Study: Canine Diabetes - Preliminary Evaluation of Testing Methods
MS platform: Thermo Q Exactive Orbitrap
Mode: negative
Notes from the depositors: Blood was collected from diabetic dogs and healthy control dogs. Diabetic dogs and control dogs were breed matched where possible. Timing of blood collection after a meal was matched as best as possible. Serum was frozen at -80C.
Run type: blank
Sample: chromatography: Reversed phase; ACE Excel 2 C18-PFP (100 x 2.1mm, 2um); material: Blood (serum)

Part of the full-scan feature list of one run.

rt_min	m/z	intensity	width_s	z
9.74	114.990	6.3e4	192	-
9.74	102.949	5.8e4	89	-
9.75	88.004	1.4e5	16	-
9.75	98.024	7.7e4	7	-
9.75	99.020	3.8e4	3	-
9.75	138.031	3.2e4	2	-
9.75	156.975	4.3e4	15	-
9.76	121.052	4.8e4	2	-
9.76	133.052	3.4e4	3	-
9.77	316.948	5.9e4	87	-
9.78	273.134	5.5e4	2	1
9.81	245.139	5.1e4	2	-
9.82	127.076	3.8e4	7	-
9.85	223.095	1.5e5	2	1
9.85	140.047	7.0e4	9	-
9.85	95.025	5.5e4	4	-
9.85	97.040	4.8e4	16	-
9.85	166.062	3.4e4	12	-
9.86	257.139	3.8e4	4	-
9.87	194.924	3.5e4	39	-
9.89	82.954	3.9e4	87	-
9.90	104.954	2.1e5	87	-
9.90	92.928	2.0e5	1	-
9.90	94.925	1.3e5	1	-
9.90	238.932	4.8e4	87	-
9.91	136.910	5.3e4	88	-
9.91	180.900	1.1e5	88	-
9.91	192.928	7.9e4	43	-
9.91	98.024	7.5e4	8	-
9.93	119.025	4.0e4	19	-
9.93	343.212	1.5e5	3	1
9.93	189.932	3.5e4	38	-
9.95	120.057	9.1e4	12	1
9.95	213.055	4.0e4	3	-
9.95	146.923	8.4e4	46	-
9.95	98.024	6.8e4	3	-
9.96	188.933	4.5e4	88	-
9.96	241.108	1.1e5	3	1
9.96	305.088	8.3e4	2	1
9.97	209.037	2.7e5	2	1
9.97	226.027	1.8e5	3	1
9.97	199.008	1.2e5	2	-
9.97	277.024	9.1e4	2	-
9.97	134.036	9.9e4	9	-
9.97	113.035	8.0e4	12	-
9.97	132.057	5.9e4	9	-
9.97	201.005	3.6e4	3	-
9.97	273.135	3.3e4	2	-
9.98	107.025	9.7e4	12	-
9.98	95.025	5.1e4	8	-
9.98	84.009	5.0e4	13	-
9.98	159.067	4.1e4	8	-
9.98	97.059	4.0e4	2	-
9.98	161.047	3.8e4	11	-
9.98	239.092	3.5e4	3	-
9.98	110.025	3.4e4	16	-
9.98	148.919	3.3e4	36	-
9.98	444.157	8.4e4	1	-
9.98	127.051	6.0e4	12	-
9.98	175.062	5.6e4	9	-
9.98	205.012	3.4e4	1	-
9.98	154.062	3.4e4	9	-
9.98	196.025	3.3e4	6	-
9.98	130.041	1.0e5	12	-
9.98	125.036	8.9e4	13	-
9.98	150.067	5.8e4	9	-
9.98	484.082	4.6e4	1	-
9.98	91.030	3.9e4	17	-
9.98	120.020	3.2e4	12	-
9.99	478.064	1.6e5	4	-
9.99	408.991	3.9e4	2	-
9.99	364.080	3.6e4	4	-
9.99	164.836	2.4e5	3	-
9.99	426.049	1.5e5	3	-
9.99	406.994	7.3e4	1	-
9.99	246.061	5.5e4	2	-
9.99	158.847	5.5e4	2	-
9.99	98.995	5.1e4	1	-
9.99	366.100	4.9e4	3	-
10.00	651.215	1.1e5	3	-
10.00	155.071	6.7e4	4	-
10.00	279.110	5.0e4	2	-
10.00	162.032	4.3e4	2	-
10.00	364.164	8.7e4	3	-
10.00	880.318	3.0e5	2	1
10.00	645.197	2.9e5	2	1
10.00	350.112	1.5e5	3	-
10.00	400.078	1.1e5	2	-
10.00	651.141	9.7e4	2	-
10.00	896.292	8.0e4	1	-
10.00	599.202	7.5e4	2	-
10.00	653.143	3.1e4	2	-
10.01	365.096	2.2e5	3	-
10.01	206.356	1.5e5	3	-
10.01	280.609	1.0e5	3	-
10.01	98.995	8.2e4	1	-
10.01	205.733	8.1e4	3	-
10.01	134.061	7.8e4	2	-
10.01	661.172	7.6e4	1	-
10.01	392.096	6.3e4	2	-
10.01	376.107	1.5e5	3	-
10.01	193.090	7.8e4	4	-
10.01	107.036	2.8e5	20	-
10.01	145.052	2.2e5	4	-
10.01	407.988	2.2e5	2	-
10.01	134.036	1.5e5	20	-
10.01	131.036	1.4e5	20	-
10.01	107.025	1.4e5	16	-
10.01	121.052	1.1e5	20	-
10.01	132.057	1.0e5	4	-
10.01	149.047	9.8e4	4	-
10.01	118.041	9.5e4	1	-
10.01	157.052	7.6e4	4	-
10.01	121.041	7.4e4	20	-
10.01	117.020	6.1e4	17	-
10.01	713.185	5.9e4	3	-
10.01	123.020	5.2e4	47	-
10.01	235.121	4.9e4	2	-
10.01	417.177	4.5e4	2	-
10.02	80.974	1.6e5	25	-
10.02	93.007	1.0e5	21	-
10.02	641.187	4.4e4	3	-
10.02	386.063	4.1e4	2	-
10.02	600.256	9.8e4	2	1
10.02	400.049	7.1e4	4	-
10.02	484.082	5.2e4	2	-
10.02	652.217	3.3e4	3	-
10.02	122.036	2.5e5	20	-
10.02	136.052	1.5e5	52	-
10.02	148.052	1.2e5	20	-
10.02	130.041	1.1e5	21	-
10.02	152.047	1.1e5	10	-
10.02	124.052	1.1e5	21	-
10.02	125.036	1.0e5	39	-
10.02	108.020	9.2e4	20	-
10.02	120.057	9.2e4	2	-
10.02	98.024	7.4e4	16	-
10.02	622.239	7.3e4	1	1
10.02	137.036	5.3e4	38	-
10.02	116.035	5.1e4	38	-
10.02	150.067	4.7e4	20	-
10.02	189.078	3.8e4	1	-
10.02	155.046	3.8e4	3	-
10.02	202.074	3.6e4	3	-
10.02	193.073	3.4e4	3	-
10.02	177.078	3.3e4	4	-
10.02	186.079	3.3e4	1	-
10.02	179.057	3.3e4	12	-
10.02	146.036	3.1e4	3	-
10.03	113.035	1.0e5	19	-
10.03	111.020	8.8e4	20	-
10.03	126.031	5.8e4	33	-
10.03	123.056	5.5e4	47	-
10.03	406.066	5.3e4	1	-
10.03	200.965	4.9e4	8	-
10.03	133.052	4.8e4	9	-
10.03	144.992	4.7e4	84	-
10.03	166.062	3.7e4	20	-
10.03	171.103	3.5e4	3	-
10.04	241.106	4.2e4	2	-
10.04	455.105	3.4e4	2	-
10.04	209.037	3.4e4	4	-
10.04	377.088	3.4e4	2	-
10.04	226.027	3.3e4	2	-
10.04	387.118	1.8e5	2	1
10.04	211.097	4.1e4	3	-
10.04	449.088	3.9e4	2	-
10.04	120.020	3.4e4	41	-
10.04	243.160	3.3e4	2	-
10.04	191.057	3.3e4	38	-
10.05	176.960	6.1e4	83	-
10.05	347.244	2.6e5	2	1
10.05	152.979	6.4e4	44	-
10.05	260.114	6.2e4	2	-
10.05	84.990	3.2e4	51	-
10.06	186.041	5.9e4	2	-
10.06	156.975	3.7e4	27	-
10.06	97.040	3.5e4	49	-
10.06	154.974	3.9e4	47	-
10.08	94.925	4.4e4	48	-
10.08	361.140	1.0e5	2	1
10.08	92.928	6.5e4	82	-
10.08	253.108	4.6e4	4	-
10.09	234.911	3.2e4	50	-
10.11	99.020	3.6e4	37	-
10.11	158.979	1.7e5	83	-
10.12	372.901	3.6e4	50	-
10.13	232.915	8.7e4	51	-
10.13	75.008	4.4e4	83	-
10.13	300.902	3.6e4	50	-
10.14	143.035	6.8e4	3	-
10.14	186.041	4.9e4	3	-
10.14	257.139	3.9e4	2	-
10.14	172.941	3.2e4	51	-
10.14	260.114	5.2e4	2	-
10.15	120.057	9.8e4	83	-
10.16	92.025	1.9e5	85	-
10.16	176.952	3.4e4	83	-
10.16	96.960	3.4e4	83	-
10.16	304.914	1.2e5	51	-
